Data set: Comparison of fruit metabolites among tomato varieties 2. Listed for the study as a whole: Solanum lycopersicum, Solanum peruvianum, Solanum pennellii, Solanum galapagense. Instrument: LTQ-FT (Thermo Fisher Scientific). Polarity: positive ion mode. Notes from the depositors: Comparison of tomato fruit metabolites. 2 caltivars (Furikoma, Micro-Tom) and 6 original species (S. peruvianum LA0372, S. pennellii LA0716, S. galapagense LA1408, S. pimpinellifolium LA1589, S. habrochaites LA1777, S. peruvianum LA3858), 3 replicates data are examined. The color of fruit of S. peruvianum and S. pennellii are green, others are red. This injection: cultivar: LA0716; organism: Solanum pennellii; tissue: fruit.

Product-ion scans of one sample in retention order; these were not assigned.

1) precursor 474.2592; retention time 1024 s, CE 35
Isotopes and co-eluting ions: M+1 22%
165.1471	10
222.1334	100
236.2398	8
456.3564	11
457.2705	20

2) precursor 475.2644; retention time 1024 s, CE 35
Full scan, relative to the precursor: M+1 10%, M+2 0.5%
165.2142	10
166.1481	7
222.1391	100
223.1529	77
236.1605	8
237.2690	6
293.1723	4
457.3150	13
458.3889	39

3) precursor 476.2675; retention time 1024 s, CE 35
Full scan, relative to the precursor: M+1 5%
165.1560	9
166.1744	7
222.1633	74
223.1550	100
224.1634	60
236.1917	5
237.2489	5
238.2252	5
295.2788	5
458.2503	18
459.3026	50

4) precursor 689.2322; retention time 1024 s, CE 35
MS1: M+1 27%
561.3627	35
574.5167	8
578.3937	11
590.3279	11
600.0724	21
601.1428	9
614.4471	13
618.3679	81
619.3442	14
645.2744	9
661.2455	27
671.2830	100
672.3574	42
673.2285	8

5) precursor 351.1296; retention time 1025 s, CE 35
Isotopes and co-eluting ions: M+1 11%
130.1420	17
157.0848	16
245.2614	18
252.8383	27
256.9922	41
266.7279	28
277.3474	21
280.2012	21
284.9176	16
306.1638	21
321.7156	16
333.2417	100
341.8498	17
342.7473	28

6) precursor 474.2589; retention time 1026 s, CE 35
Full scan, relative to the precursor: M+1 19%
165.1561	8
222.1500	100
236.1418	7
456.3037	7
457.3000	21

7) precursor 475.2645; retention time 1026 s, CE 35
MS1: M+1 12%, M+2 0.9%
165.1477	11
166.1151	8
222.0839	100
223.1040	79
236.1346	9
237.2418	6
293.3194	5
294.3195	5
457.3842	17
458.2777	41

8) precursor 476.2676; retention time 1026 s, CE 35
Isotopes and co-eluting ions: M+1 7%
165.1673	8
166.1769	8
222.1617	78
223.1666	100
224.1957	67
236.2491	5
237.1687	7
238.2198	7
294.1993	5
312.3607	4
458.3360	19
459.3230	52

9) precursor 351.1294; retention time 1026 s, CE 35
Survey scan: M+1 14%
125.9016	5
175.0953	13
208.9700	7
222.2365	6
261.1855	22
265.8352	5
280.2132	34
291.2831	4
315.1485	7
320.8650	13
333.0748	100
333.9062	9

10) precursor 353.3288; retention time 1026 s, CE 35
112.1371	14
207.2071	10
208.2634	29
279.2715	100
335.3337	18
336.3323	13

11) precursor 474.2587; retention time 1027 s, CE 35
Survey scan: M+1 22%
165.1677	8
222.1442	100
236.2578	7
456.2440	7
457.1772	21

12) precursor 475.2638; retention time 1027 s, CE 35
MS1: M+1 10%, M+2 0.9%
165.0517	14
166.2099	6
222.1401	100
223.2439	81
236.2359	7
294.3361	4
457.3473	17
458.3103	43

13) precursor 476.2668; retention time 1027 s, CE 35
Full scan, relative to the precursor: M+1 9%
165.0879	11
166.0754	10
167.1659	6
222.1397	83
223.1438	100
224.2224	70
236.2127	5
237.2113	7
238.2417	5
458.3051	21
459.2516	55

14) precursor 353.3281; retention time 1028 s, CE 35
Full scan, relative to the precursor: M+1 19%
112.1507	14
129.1409	33
279.2273	100
335.3598	17
336.3565	11

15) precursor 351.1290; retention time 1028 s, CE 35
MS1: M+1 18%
129.1414	26
155.0676	11
157.0490	30
167.8912	18
204.0507	21
271.7955	14
276.8317	16
315.2454	23
319.3783	23
321.1678	26
328.3127	26
330.9586	29
333.1255	100
343.1861	11

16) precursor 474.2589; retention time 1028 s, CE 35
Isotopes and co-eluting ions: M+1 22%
165.0879	9
222.0845	100
236.1389	6
456.3224	8
457.2278	22

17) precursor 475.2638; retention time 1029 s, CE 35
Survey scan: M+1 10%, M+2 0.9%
165.1604	13
166.0899	6
222.1229	100
223.1136	84
236.1515	7
237.2133	8
293.2921	5
457.2909	15
458.3847	42

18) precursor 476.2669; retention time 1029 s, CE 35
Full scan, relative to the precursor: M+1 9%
165.0729	9
166.1095	9
167.1243	5
222.1445	73
223.1683	100
224.1679	74
236.2059	6
237.2407	6
238.2281	7
295.2714	6
458.2623	24
459.2159	57

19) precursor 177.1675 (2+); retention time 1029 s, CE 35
151.1534	16
168.6354	100
203.3168	25

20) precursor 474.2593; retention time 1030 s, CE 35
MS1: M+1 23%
165.0866	7
222.1258	100
236.1550	8
456.2851	7
457.2691	19

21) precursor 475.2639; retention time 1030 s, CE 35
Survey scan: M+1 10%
165.0649	8
166.0267	5
222.1191	100
223.1483	85
236.1809	7
237.2632	5
457.2332	14
458.2476	38

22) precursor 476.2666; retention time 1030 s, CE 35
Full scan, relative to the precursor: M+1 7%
165.1175	10
222.1559	86
223.1590	100
224.1646	76
236.1892	4
237.1705	7
238.2364	5
295.1794	5
458.2304	23
459.2274	58

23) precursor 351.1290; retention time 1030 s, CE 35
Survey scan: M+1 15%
112.1364	11
155.0819	16
174.9312	53
190.2404	22
260.3108	16
277.2454	13
280.2957	10
286.3451	20
291.0450	10
293.2505	12
304.9498	61
315.3407	23
333.2319	100
336.2355	11

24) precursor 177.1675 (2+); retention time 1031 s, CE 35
151.0846	18
168.6801	100
203.1893	25

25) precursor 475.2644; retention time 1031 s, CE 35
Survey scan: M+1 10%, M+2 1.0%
165.0195	11
166.1086	5
222.1509	100
223.1213	78
236.1403	7
237.1987	6
457.3824	18
458.3021	36

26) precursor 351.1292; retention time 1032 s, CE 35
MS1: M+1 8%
157.2017	23
238.7752	29
246.7304	29
271.1391	89
285.0696	100
305.2738	24
307.0548	49
314.7980	81
327.8780	24
329.2170	40
332.6647	55
333.3020	89
335.9687	67
341.9229	74

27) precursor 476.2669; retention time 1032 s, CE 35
165.0810	11
166.1111	8
167.0660	5
222.1316	85
223.1446	100
224.1519	75
236.2530	6
237.2708	8
238.1836	8
295.2603	5
458.2281	24
459.3025	58

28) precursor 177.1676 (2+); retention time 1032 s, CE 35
151.0919	16
168.6694	100
203.2026	26

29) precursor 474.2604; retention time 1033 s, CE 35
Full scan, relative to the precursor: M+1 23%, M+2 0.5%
165.1399	10
222.1079	100
236.2092	8
456.4068	11
457.2689	20

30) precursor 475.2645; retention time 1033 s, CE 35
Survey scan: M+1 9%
165.0552	12
166.1234	5
222.1611	100
223.1635	88
236.2077	7
237.2571	8
293.1944	4
457.2246	17
458.2986	41

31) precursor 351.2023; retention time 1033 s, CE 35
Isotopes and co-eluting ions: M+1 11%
159.8527	30
169.2039	26
249.0331	22
271.2615	28
275.0167	31
277.2136	100
285.2101	24
322.9284	48
324.8530	24
329.3057	24
333.2060	59
337.8099	29
342.0103	56
342.7725	25

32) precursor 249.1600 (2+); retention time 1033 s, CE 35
131.0747	17
240.7014	100
367.2693	20

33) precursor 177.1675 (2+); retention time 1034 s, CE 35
151.1083	14
168.6585	100
203.2193	23

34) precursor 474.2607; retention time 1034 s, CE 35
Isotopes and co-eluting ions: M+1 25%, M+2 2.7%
165.1711	9
222.0777	100
236.1847	8
456.2568	8
457.2228	23

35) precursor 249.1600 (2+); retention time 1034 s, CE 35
131.1265	16
240.6717	100
367.2661	19

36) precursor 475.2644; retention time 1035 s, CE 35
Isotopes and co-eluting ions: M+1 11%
165.0971	9
166.1052	7
222.1423	100
223.1291	87
236.1836	8
237.2630	7
294.2012	5
457.2237	13
458.2405	44

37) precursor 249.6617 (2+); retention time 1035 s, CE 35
131.1261	15
240.8358	100
367.2799	16

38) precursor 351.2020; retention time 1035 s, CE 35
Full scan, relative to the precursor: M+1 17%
129.0535	28
155.0527	27
162.9985	28
175.0131	37
218.8813	21
263.0408	38
277.0900	88
289.1723	21
304.8776	38
322.6962	25
323.8241	24
333.0332	100
336.9932	51
341.6915	49

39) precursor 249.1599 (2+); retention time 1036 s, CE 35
131.1006	17
240.7375	100
367.2488	20

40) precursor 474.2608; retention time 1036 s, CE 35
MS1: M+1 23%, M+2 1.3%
165.1724	10
222.0881	100
236.0915	8
293.2955	4
456.3540	7
457.2615	21

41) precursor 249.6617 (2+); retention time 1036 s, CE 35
131.0940	16
240.8137	100
367.2729	18
368.2771	4

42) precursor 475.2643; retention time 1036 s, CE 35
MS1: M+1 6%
165.0289	11
166.1442	6
222.1504	100
223.1630	81
236.1398	7
237.2343	9
294.2778	4
457.2947	17
458.3599	40

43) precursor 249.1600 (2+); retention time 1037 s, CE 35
131.0529	16
240.6853	100
367.2627	18

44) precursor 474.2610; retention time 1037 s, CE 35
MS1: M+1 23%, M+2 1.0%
165.0677	9
222.0748	100
236.1529	7
456.4211	9
457.2505	22

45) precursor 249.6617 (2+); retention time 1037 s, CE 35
131.1907	14
240.8081	100
367.2661	17
368.4093	5

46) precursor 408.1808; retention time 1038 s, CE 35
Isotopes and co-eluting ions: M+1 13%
162.0492	14
262.0276	43
279.1120	100
333.2041	13

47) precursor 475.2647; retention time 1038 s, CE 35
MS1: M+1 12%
165.0906	11
166.1389	6
222.1342	100
223.1237	84
236.0747	7
237.1606	10
294.2759	4
311.1982	5
457.3188	19
458.4007	45

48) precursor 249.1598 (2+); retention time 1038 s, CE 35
131.0662	16
222.2721	4
240.7322	100
367.2603	17

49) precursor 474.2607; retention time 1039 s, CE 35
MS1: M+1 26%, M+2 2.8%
165.0711	10
222.1172	100
236.2320	8
456.3204	9
457.2506	23

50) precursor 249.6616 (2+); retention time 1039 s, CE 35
131.1676	13
222.1248	4
240.7997	100
276.2825	4
367.3207	16

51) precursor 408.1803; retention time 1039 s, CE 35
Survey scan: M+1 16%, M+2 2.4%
162.0148	14
261.9897	46
279.0695	100
333.2664	13
390.1047	4

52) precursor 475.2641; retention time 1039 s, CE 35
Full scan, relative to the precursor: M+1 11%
165.0960	11
166.0883	6
222.1584	100
223.1838	80
236.2259	8
237.1894	7
457.2562	20
458.2826	36

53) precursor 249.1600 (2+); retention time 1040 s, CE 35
131.0860	15
240.7353	100
367.2699	18

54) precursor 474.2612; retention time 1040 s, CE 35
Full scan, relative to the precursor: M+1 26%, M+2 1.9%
165.0692	9
222.1082	100
236.2139	7
456.3257	7
457.2456	23

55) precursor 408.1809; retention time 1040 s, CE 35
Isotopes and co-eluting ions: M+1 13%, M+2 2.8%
162.0734	11
262.0517	42
279.0889	100
333.2224	11

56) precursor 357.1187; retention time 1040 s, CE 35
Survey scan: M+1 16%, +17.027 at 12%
165.0912	100
339.0851	99

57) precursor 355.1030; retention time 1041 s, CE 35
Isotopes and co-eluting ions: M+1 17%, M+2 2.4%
112.1216	5
163.0836	100
193.0614	11
209.1877	5
250.2791	7
281.3168	7
291.1151	5
309.0515	8
336.3396	5
337.1523	15
345.6701	33
346.4143	32

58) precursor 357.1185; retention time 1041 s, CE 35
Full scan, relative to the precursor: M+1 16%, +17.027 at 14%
165.0686	98
339.0596	100

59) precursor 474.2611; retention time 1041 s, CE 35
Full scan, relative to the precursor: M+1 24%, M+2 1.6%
165.0068	9
222.1471	100
236.2652	8
456.3136	10
457.2190	23

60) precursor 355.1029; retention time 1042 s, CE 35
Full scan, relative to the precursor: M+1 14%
112.1297	9
147.1783	5
163.1036	39
193.0123	4
209.2335	8
250.2935	10
267.2083	6
279.1898	8
280.3141	27
281.3134	16
337.2432	13
346.0756	100

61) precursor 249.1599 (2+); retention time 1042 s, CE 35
131.0521	16
173.1374	4
240.7134	100
367.2799	19

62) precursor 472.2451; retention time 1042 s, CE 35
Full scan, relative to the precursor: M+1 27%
222.1934	28
293.2003	7
310.2304	11
383.1699	14
397.1764	9
401.3609	9
454.2672	39
455.2193	100
456.2844	7

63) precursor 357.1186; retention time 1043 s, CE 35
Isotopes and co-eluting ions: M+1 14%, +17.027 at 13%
165.0930	96
339.1053	100

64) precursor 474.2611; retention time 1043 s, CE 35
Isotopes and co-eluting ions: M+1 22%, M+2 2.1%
165.1607	9
222.2039	100
236.1738	7
456.2658	7
457.2274	27

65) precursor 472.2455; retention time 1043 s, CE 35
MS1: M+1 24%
222.1529	21
293.3243	5
310.3202	7
373.2082	5
383.1908	14
397.1635	12
401.2989	10
454.3109	43
455.2953	100
456.3523	5

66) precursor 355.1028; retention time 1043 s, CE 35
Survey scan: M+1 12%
163.0854	15
250.0388	9
258.2444	29
258.8776	38
267.0142	5
279.1848	5
280.3135	24
281.3466	10
301.2910	6
309.0847	7
310.0098	6
337.3526	14
346.1290	100

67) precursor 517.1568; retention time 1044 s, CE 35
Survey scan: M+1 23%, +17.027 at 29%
161.0918	100
222.1285	4
369.9423	6
388.2000	19
426.2611	5
435.4231	6
498.3806	5
499.1438	13
500.2952	4
507.5970	16

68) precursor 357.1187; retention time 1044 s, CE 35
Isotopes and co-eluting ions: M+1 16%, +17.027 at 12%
165.0559	100
339.1333	100

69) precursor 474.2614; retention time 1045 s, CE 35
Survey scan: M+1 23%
165.1069	9
222.1242	100
236.2291	9
456.4298	11
457.2455	24

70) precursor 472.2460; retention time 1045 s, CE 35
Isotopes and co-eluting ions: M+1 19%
222.2122	17
310.3353	5
383.1622	11
397.1648	11
401.3079	10
454.2336	43
455.2253	100
456.3006	7

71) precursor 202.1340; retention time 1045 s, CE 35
122.1570	7
124.0077	9
150.1057	8
156.1266	6
159.0181	5
160.1289	51
167.1793	100
173.9621	16
175.0569	7
184.0314	6
185.0191	17

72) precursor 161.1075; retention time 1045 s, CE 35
144.1104	100

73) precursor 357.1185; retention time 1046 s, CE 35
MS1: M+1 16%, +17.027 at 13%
165.1162	100
339.1020	96

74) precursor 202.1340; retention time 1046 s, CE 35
107.0834	4
122.1301	7
130.9580	5
156.0351	7
160.1702	43
167.0872	100
174.0941	16
175.1680	7
185.1782	6

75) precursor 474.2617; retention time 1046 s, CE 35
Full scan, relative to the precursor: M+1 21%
165.1837	9
222.1327	100
236.1526	7
456.2942	8
457.2889	22

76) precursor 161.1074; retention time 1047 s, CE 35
144.0885	100

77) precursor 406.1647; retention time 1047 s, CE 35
259.1202	100

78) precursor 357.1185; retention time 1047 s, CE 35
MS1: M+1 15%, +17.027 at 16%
165.0609	98
339.1219	100

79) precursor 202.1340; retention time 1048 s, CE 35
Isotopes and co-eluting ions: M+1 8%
131.0541	7
142.1822	17
159.0598	5
166.1279	4
167.2130	100
174.1566	17
174.9739	7
184.0087	16

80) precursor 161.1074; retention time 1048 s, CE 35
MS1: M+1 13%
144.1249	100

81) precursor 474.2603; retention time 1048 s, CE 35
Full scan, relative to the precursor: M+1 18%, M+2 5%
164.9995	8
222.2100	100
236.1717	9
347.7742	5
456.2470	7
457.2377	20

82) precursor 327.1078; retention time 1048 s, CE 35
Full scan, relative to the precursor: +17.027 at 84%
165.1978	9
174.9712	22
215.1049	9
223.0067	8
229.1298	7
233.1059	11
239.2356	18
251.0500	100
270.1458	12
271.0594	7
283.7871	45
299.0829	8
308.8489	39
318.0162	14

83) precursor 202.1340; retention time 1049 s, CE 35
115.0966	8
129.9483	10
131.0502	36
138.1095	24
142.0102	24
156.0277	21
158.9848	18
161.1045	6
166.0424	17
167.1495	100
174.0339	71
175.1213	52
184.0261	33
192.9616	20

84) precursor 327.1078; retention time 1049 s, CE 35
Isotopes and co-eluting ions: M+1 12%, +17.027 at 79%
133.0538	18
175.0827	17
215.1115	10
229.2101	6
233.1157	10
250.9838	100
270.1804	7
271.2028	7
283.2529	14
284.1861	22
285.3481	6
290.8200	9
309.2489	20
318.0896	33

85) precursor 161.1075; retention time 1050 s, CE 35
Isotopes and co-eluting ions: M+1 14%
144.1169	100

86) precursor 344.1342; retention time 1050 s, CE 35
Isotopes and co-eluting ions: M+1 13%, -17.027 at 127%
147.0777	70
165.0394	100
180.0320	10
181.9225	7
309.0385	14

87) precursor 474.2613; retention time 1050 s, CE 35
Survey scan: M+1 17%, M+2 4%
165.0919	10
222.1378	100
236.1759	7
456.3441	10
457.2538	20

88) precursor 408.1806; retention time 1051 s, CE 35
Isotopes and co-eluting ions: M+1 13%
162.0844	15
262.1743	31
279.0435	100
333.2319	8

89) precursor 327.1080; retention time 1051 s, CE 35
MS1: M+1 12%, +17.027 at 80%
133.1779	13
165.1339	7
175.0491	17
177.0620	10
215.2079	17
233.0738	8
251.0284	100
270.1195	6
270.9581	6
284.0097	26
299.1990	9
309.2564	36
310.2548	7
318.7016	22

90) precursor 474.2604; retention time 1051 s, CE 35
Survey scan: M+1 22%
165.0498	10
222.1501	100
236.2584	8
456.2145	8
457.3346	23

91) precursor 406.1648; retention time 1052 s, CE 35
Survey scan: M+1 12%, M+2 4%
259.0830	100
388.1347	5
